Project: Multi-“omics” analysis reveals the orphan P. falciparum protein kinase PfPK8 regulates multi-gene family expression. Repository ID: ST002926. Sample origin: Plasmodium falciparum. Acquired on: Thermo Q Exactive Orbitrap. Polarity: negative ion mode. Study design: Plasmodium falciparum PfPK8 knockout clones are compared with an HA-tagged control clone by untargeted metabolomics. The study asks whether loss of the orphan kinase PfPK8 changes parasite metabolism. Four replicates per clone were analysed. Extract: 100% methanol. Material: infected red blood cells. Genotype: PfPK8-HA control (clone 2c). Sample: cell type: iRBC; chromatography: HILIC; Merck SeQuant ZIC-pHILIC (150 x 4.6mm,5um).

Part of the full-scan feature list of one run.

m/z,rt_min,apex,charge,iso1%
94.993,28.02,7.3e4,-,-
112.994,28.04,4.3e5,-,-
112.973,28.06,1.1e5,-,-
386.238,28.10,7.3e4,-,-
115.040,28.12,1.2e5,-,-
193.051,28.12,5.8e4,-,-
241.072,28.12,5.6e4,-,-
391.297,28.14,2.9e5,1,19
152.018,28.14,8.7e4,-,-
153.092,28.14,8.2e4,-,-
371.219,28.14,7.7e4,-,-
284.243,28.14,7.0e4,-,-
87.009,28.14,6.3e4,-,-
185.105,28.14,5.1e4,-,-
142.087,28.14,5.0e4,-,-
131.091,28.15,7.5e4,-,-
112.979,28.17,4.3e5,-,-
292.192,28.17,1.6e5,-,-
451.277,28.17,1.5e5,-,-
144.067,28.17,1.1e5,-,-
99.045,28.17,9.5e4,-,-
228.124,28.17,7.7e4,-,-
127.040,28.18,9.3e4,-,-
112.999,28.18,9.3e4,-,-
157.087,28.18,8.1e4,-,-
288.157,28.18,7.8e4,-,-
149.082,28.18,7.0e4,-,-
89.024,28.20,3.3e5,-,-
235.121,28.20,2.9e5,-,-
241.192,28.20,1.4e5,-,-
321.218,28.20,1.4e5,-,-
535.312,28.20,9.5e4,-,-
158.082,28.20,8.4e4,-,-
549.305,28.20,8.2e4,-,-
695.508,28.20,8.2e4,-,-
312.237,28.20,8.0e4,-,-
221.155,28.21,3.1e5,-,-
245.151,28.21,1.4e5,-,-
165.041,28.21,9.6e4,-,-
187.098,28.21,6.7e4,-,-
112.993,28.23,4.6e5,-,-
112.975,28.23,3.6e5,-,-
255.277,28.23,1.2e5,-,-
283.240,28.25,3.7e5,-,-
516.333,28.25,3.1e5,-,-
495.324,28.25,3.0e5,1,35
101.061,28.25,1.6e5,-,-
677.618,28.25,1.2e5,-,-
524.359,28.25,1.1e5,-,-
529.323,28.25,5.4e4,-,-
340.261,28.26,1.0e5,-,-
214.164,28.28,4.2e5,-,-
512.345,28.28,2.0e5,-,-
297.218,28.28,1.8e5,-,-
278.148,28.28,1.3e5,-,-
155.083,28.28,1.3e5,-,-
114.941,28.28,6.0e4,-,-
497.335,28.29,2.6e5,-,-
242.159,28.29,2.3e5,-,-
271.166,28.29,2.3e5,-,-
451.382,28.29,2.1e5,-,-
207.150,28.29,1.8e5,-,-
474.314,28.29,1.4e5,-,-
677.372,28.29,1.2e5,-,-
738.514,28.29,1.1e5,-,-
148.953,28.29,6.0e4,-,-
195.150,28.31,1.7e5,-,-
270.252,28.31,1.4e5,-,-
788.545,28.32,2.4e5,1,49
114.990,28.32,1.3e5,-,-
762.482,28.32,1.3e5,-,-
309.219,28.32,1.2e5,-,-
311.235,28.34,4.2e5,-,-
744.555,28.34,3.0e5,1,51
863.566,28.34,1.8e5,-,-
309.174,28.34,1.7e5,-,-
223.145,28.34,1.2e5,-,-
481.332,28.34,6.2e4,-,-
778.525,28.34,6.0e4,-,-
201.114,28.34,4.8e4,-,-
185.155,28.35,2.7e5,-,-
233.155,28.35,2.3e5,-,-
462.246,28.35,1.9e5,-,-
340.224,28.35,8.2e4,-,-
143.071,28.35,7.6e4,-,-
112.995,28.37,3.6e5,-,-
112.979,28.37,3.3e5,-,-
91.022,28.37,3.2e5,-,-
227.238,28.37,2.1e5,-,-
112.974,28.37,1.7e5,-,-
248.973,28.37,1.6e5,-,-
228.229,28.37,1.3e5,-,-
339.229,28.37,1.1e5,-,-
144.086,28.37,6.9e4,-,-
125.900,28.38,3.0e5,-,-
224.166,28.38,2.8e5,-,-
381.203,28.38,8.1e4,-,-
659.349,28.38,7.6e4,-,-
185.105,28.38,6.9e4,-,-
246.150,28.38,5.8e4,-,-
205.867,28.40,2.1e5,-,-
465.309,28.40,2.0e5,-,-
716.524,28.40,1.9e5,-,-
169.098,28.40,1.8e5,-,-
206.155,28.40,1.6e5,-,-
112.977,28.41,4.6e5,-,-
451.263,28.41,3.9e5,-,-
677.378,28.41,2.5e5,-,-
121.030,28.41,2.3e5,-,-
468.327,28.41,2.3e5,-,-
678.561,28.41,9.6e4,-,-
125.072,28.41,9.4e4,-,-
903.666,28.43,3.6e5,-,-
270.182,28.43,2.2e5,-,-
513.249,28.43,1.9e5,-,-
225.137,28.43,1.5e5,-,-
255.283,28.43,1.4e5,-,-
214.833,28.44,2.3e5,-,-
482.831,28.44,1.9e5,-,-
401.256,28.44,1.5e5,-,-
264.160,28.44,8.2e4,-,-
717.484,28.46,3.7e5,-,-
965.666,28.46,3.6e5,1,70
230.155,28.46,2.4e5,-,-
490.306,28.46,2.4e5,-,-
440.332,28.46,1.7e5,-,-
229.156,28.48,4.2e5,-,-
213.012,28.48,3.4e5,-,-
301.238,28.48,3.2e5,-,-
112.996,28.48,3.1e5,-,-
777.521,28.48,2.9e5,1,30
299.234,28.48,2.2e5,-,-
989.673,28.48,1.9e5,-,-
215.012,28.48,1.8e5,-,-
473.282,28.48,1.7e5,-,-
461.251,28.48,1.7e5,-,-
657.419,28.48,1.7e5,-,-
112.833,28.48,6.1e4,-,-
227.165,28.49,4.5e5,-,-
693.492,28.49,3.0e5,-,-
248.080,28.49,2.8e5,2,30
225.185,28.49,2.1e5,-,-
309.173,28.49,1.7e5,-,-
243.196,28.49,1.6e5,-,-
483.318,28.49,1.6e5,-,-
453.306,28.49,1.4e5,-,-
513.831,28.51,3.2e5,-,-
213.078,28.51,2.4e5,-,-
285.270,28.51,1.7e5,-,-
596.422,28.51,9.8e4,-,-
738.515,28.51,9.4e4,-,-
353.200,28.51,7.7e4,-,-
277.217,28.52,3.1e5,-,-
298.156,28.52,2.7e5,-,-
368.227,28.52,2.2e5,-,-
229.171,28.52,2.0e5,-,-
723.504,28.52,2.0e5,-,-
451.830,28.52,1.6e5,-,-
471.319,28.52,1.0e5,-,-
145.123,28.52,8.5e4,-,-
114.933,28.52,8.4e4,-,-
378.265,28.52,8.0e4,-,-
241.072,28.52,6.9e4,-,-
451.396,28.54,3.3e5,-,-
112.975,28.54,2.8e5,-,-
904.669,28.54,1.9e5,-,-
241.181,28.54,1.9e5,-,-
709.489,28.54,1.7e5,-,-
239.202,28.54,1.6e5,-,-
327.180,28.54,8.7e4,-,-
763.505,28.55,3.7e5,1,53
299.259,28.55,3.6e5,-,-
595.418,28.55,3.4e5,-,-
211.145,28.55,2.2e5,-,-
694.496,28.55,2.0e5,-,-
755.492,28.55,1.7e5,-,-
718.487,28.55,1.6e5,-,-
264.160,28.55,1.5e5,-,-
529.324,28.55,1.5e5,-,-
777.455,28.55,1.5e5,-,-
298.247,28.55,9.7e4,-,-
312.231,28.55,9.4e4,-,-
137.941,28.57,3.2e5,-,-
250.145,28.57,2.3e5,-,-
198.186,28.57,2.2e5,-,-
142.124,28.57,2.2e5,-,-
295.228,28.57,2.0e5,-,-
714.477,28.57,1.9e5,-,-
313.164,28.57,1.9e5,-,-
455.324,28.57,1.6e5,-,-
267.233,28.57,1.5e5,-,-
339.230,28.57,1.5e5,-,-
482.331,28.58,3.0e5,-,-
496.307,28.58,1.8e5,-,-
789.547,28.58,7.6e4,-,-
125.900,28.60,4.6e5,-,-
203.869,28.60,3.2e5,-,-
212.835,28.60,2.0e5,-,-
266.151,28.60,1.9e5,-,-
451.412,28.60,1.5e5,-,-
